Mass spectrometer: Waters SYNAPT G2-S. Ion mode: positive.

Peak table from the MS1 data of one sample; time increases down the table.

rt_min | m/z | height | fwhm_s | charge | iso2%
9.58 | 291.193 | 3.7e2 | 40 | - | -
9.58 | 272.195 | 3.7e2 | 24 | - | -
9.58 | 136.022 | 3.7e2 | 39 | - | -
9.58 | 442.301 | 3.3e2 | 36 | - | -
9.58 | 321.204 | 3.2e2 | 64 | - | -
9.58 | 287.146 | 3.1e2 | 44 | - | -
9.58 | 289.126 | 3.1e2 | 80 | - | -
9.58 | 195.124 | 2.1e2 | 31 | - | -
9.65 | 343.131 | 1.4e3 | 28 | - | -
9.65 | 171.100 | 1.2e3 | 147 | - | -
9.65 | 369.262 | 1.2e3 | 16 | - | -
9.65 | 315.178 | 9.6e2 | 128 | - | -
9.65 | 271.188 | 8.6e2 | 71 | - | -
9.65 | 252.876 | 8.1e2 | 84 | - | -
9.65 | 137.108 | 7.3e2 | 144 | - | -
9.65 | 163.098 | 6.8e2 | 28 | - | -
9.65 | 201.110 | 5.3e2 | 40 | - | -
9.65 | 250.178 | 5.2e2 | 79 | - | -
9.65 | 247.167 | 4.8e2 | 182 | - | -
9.65 | 498.904 | 4.0e2 | 44 | - | -
9.65 | 302.078 | 3.5e2 | 76 | - | -
9.65 | 624.846 | 3.4e2 | 53 | - | -
9.65 | 335.255 | 3.3e2 | 33 | - | -
9.65 | 373.219 | 3.2e2 | 59 | - | -
9.65 | 282.279 | 3.2e2 | 20 | - | -
9.65 | 259.151 | 2.9e2 | 39 | - | -
9.65 | 351.253 | 2.9e2 | 48 | - | -
9.65 | 147.092 | 2.7e2 | 75 | - | -
9.65 | 277.105 | 2.4e2 | 75 | - | -
9.65 | 175.123 | 1.9e2 | 23 | - | -
9.71 | 179.064 | 1.2e3 | 254 | - | -
9.71 | 282.222 | 1.1e3 | 73 | - | -
9.71 | 174.128 | 1.0e3 | 89 | - | -
9.71 | 357.202 | 7.4e2 | 24 | - | -
9.71 | 420.885 | 7.3e2 | 139 | - | -
9.71 | 146.981 | 5.6e2 | 71 | - | -
9.71 | 421.229 | 5.2e2 | 69 | - | -
9.71 | 130.065 | 4.7e2 | 67 | - | -
9.71 | 155.155 | 3.4e2 | 49 | - | -
9.71 | 488.871 | 3.3e2 | 44 | - | -
9.71 | 277.177 | 3.2e2 | 67 | - | -
9.71 | 268.851 | 3.0e2 | 75 | - | -
9.71 | 190.097 | 3.0e2 | 95 | - | -
9.71 | 180.113 | 2.8e2 | 131 | - | -
9.77 | 201.074 | 1.4e3 | 254 | - | -
9.77 | 261.131 | 1.0e3 | 263 | - | -
9.77 | 233.078 | 7.9e2 | 162 | - | -
9.77 | 634.873 | 4.9e2 | 39 | - | -
9.77 | 232.897 | 4.6e2 | 59 | - | -
9.77 | 317.136 | 4.3e2 | 156 | - | -
9.77 | 353.264 | 4.1e2 | 31 | - | -
9.77 | 313.162 | 3.8e2 | 152 | - | -
9.77 | 295.152 | 3.4e2 | 61 | - | -
9.77 | 133.077 | 3.0e2 | 106 | - | -
9.77 | 104.071 | 2.9e2 | 39 | - | -
9.77 | 410.856 | 2.8e2 | 56 | - | -
9.77 | 168.114 | 1.9e2 | 31 | - | -
9.77 | 130.160 | 1.8e2 | 47 | - | -
9.77 | 182.191 | 1.8e2 | 95 | - | -
9.85 | 379.114 | 1.2e3 | 20 | - | -
9.85 | 447.100 | 7.7e2 | 16 | - | -
9.85 | 327.099 | 6.8e2 | 20 | - | -
9.85 | 349.270 | 6.0e2 | 23 | - | -
9.85 | 274.169 | 5.1e2 | 31 | - | -
9.85 | 545.397 | 4.8e2 | 13 | - | -
9.85 | 221.163 | 3.7e2 | 72 | - | -
9.85 | 137.072 | 3.5e2 | 97 | - | -
9.85 | 257.100 | 3.0e2 | 88 | - | -
9.85 | 166.109 | 2.8e2 | 75 | - | -
9.85 | 265.140 | 2.4e2 | 28 | - | -
9.90 | 362.926 | 1.6e3 | 147 | - | -
9.90 | 501.374 | 1.3e3 | 16 | - | -
9.90 | 193.132 | 4.2e2 | 258 | - | -
9.90 | 178.133 | 3.4e2 | 21 | - | -
9.90 | 456.838 | 3.4e2 | 67 | - | -
9.90 | 259.096 | 3.3e2 | 59 | - | -
9.90 | 354.895 | 3.0e2 | 88 | - | -
9.90 | 171.063 | 3.0e2 | 139 | - | -
9.90 | 293.210 | 2.8e2 | 31 | - | -
9.90 | 290.073 | 2.5e2 | 92 | - | -
9.90 | 277.140 | 2.0e2 | 23 | - | -
9.90 | 211.095 | 1.7e2 | 49 | - | -
9.98 | 261.146 | 4.1e2 | 31 | - | -
9.98 | 161.019 | 3.0e2 | 83 | - | -
9.98 | 126.089 | 2.7e2 | 62 | - | -
10.04 | 301.211 | 1.4e3 | 24 | - | -
10.04 | 150.103 | 5.4e2 | 87 | - | -
10.04 | 165.049 | 2.8e2 | 95 | - | -
10.04 | 181.095 | 2.5e2 | 72 | - | -
10.04 | 177.102 | 1.8e2 | 24 | - | -
10.12 | 363.251 | 1.7e3 | 15 | - | -
10.12 | 284.295 | 6.0e2 | 52 | - | -
10.12 | 366.142 | 5.1e2 | 36 | - | -
10.12 | 270.977 | 4.6e2 | 55 | - | -
10.12 | 245.138 | 2.7e2 | 39 | - | -
10.12 | 457.271 | 2.3e2 | 24 | - | -
10.12 | 231.083 | 2.2e2 | 31 | - | -
10.17 | 430.913 | 1.3e3 | 147 | - | -
10.17 | 378.900 | 6.8e2 | 72 | - | -
10.17 | 152.119 | 4.8e2 | 116 | - | -
